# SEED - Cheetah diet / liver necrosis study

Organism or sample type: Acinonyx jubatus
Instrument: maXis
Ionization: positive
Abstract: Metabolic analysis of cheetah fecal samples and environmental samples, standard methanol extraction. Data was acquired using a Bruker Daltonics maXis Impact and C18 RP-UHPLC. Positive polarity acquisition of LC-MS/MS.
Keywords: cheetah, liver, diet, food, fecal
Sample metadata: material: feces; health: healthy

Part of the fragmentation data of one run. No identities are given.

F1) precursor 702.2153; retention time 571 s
223.064 30
225.044 15
281.053 25
285.010 22
297.084 13
299.063 42
300.065 14
341.019 24
355.072 100
356.072 35
357.069 27
359.030 30
371.102 18
429.089 28

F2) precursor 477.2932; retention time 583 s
147.116 9
253.044 100
254.047 23
271.052 12
272.058 6
307.111 8
309.105 57
365.165 32
366.172 12
461.260 8
475.323 11

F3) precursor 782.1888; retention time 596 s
224.066 4
281.050 4
285.008 5
287.010 4
299.065 5
301.059 5
355.071 9
356.072 12
357.071 13
358.070 7
360.028 5
361.030 6
373.097 4
782.189 100

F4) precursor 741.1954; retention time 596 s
149.045 30
167.056 24
221.085 27
225.044 22
239.096 30
281.053 52
299.062 100
300.064 29
301.061 21
341.019 37
344.980 19
355.071 28
359.030 57
415.037 30

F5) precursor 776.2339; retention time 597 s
223.065 32
225.045 13
267.000 12
281.050 15
285.010 17
299.063 32
341.018 14
355.070 100
356.071 36
357.071 19
359.028 32
360.029 10
371.102 30
429.089 22

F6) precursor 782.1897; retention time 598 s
223.061 4
281.048 5
299.074 6
300.062 5
301.060 5
355.072 12
356.072 9
357.067 12
358.066 8
359.025 5
359.067 4
373.097 6
431.089 4
782.187 100

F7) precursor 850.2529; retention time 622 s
223.064 24
281.051 15
297.085 12
299.062 28
355.070 100
356.070 31
357.069 16
359.028 20
371.101 42
372.102 16
373.097 14
429.086 29
430.091 12
445.119 13

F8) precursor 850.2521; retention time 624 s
223.064 20
281.051 13
285.010 17
299.062 28
341.018 14
355.070 100
356.071 32
357.069 19
359.029 24
371.101 40
372.103 13
429.090 26
430.089 11
445.120 12

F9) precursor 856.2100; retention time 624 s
223.066 17
285.011 15
287.010 12
299.063 23
301.060 17
355.071 52
356.072 34
357.068 53
358.071 20
361.030 16
371.103 14
372.105 12
373.100 26
856.210 100

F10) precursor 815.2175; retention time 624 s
147.066 12
149.044 18
221.086 26
225.041 20
239.095 31
240.097 16
267.001 15
281.053 36
285.008 17
299.062 59
355.070 100
356.071 33
357.069 22
359.028 13

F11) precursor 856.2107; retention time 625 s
223.064 18
286.010 16
299.061 23
300.059 17
301.065 24
355.071 63
356.072 41
357.069 75
358.067 26
360.029 24
361.028 17
372.103 18
373.100 17
856.206 100

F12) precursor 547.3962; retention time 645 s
193.012 54
298.343 13
305.139 96
306.144 21
308.201 13
544.492 18
545.356 21
545.403 100
545.500 18
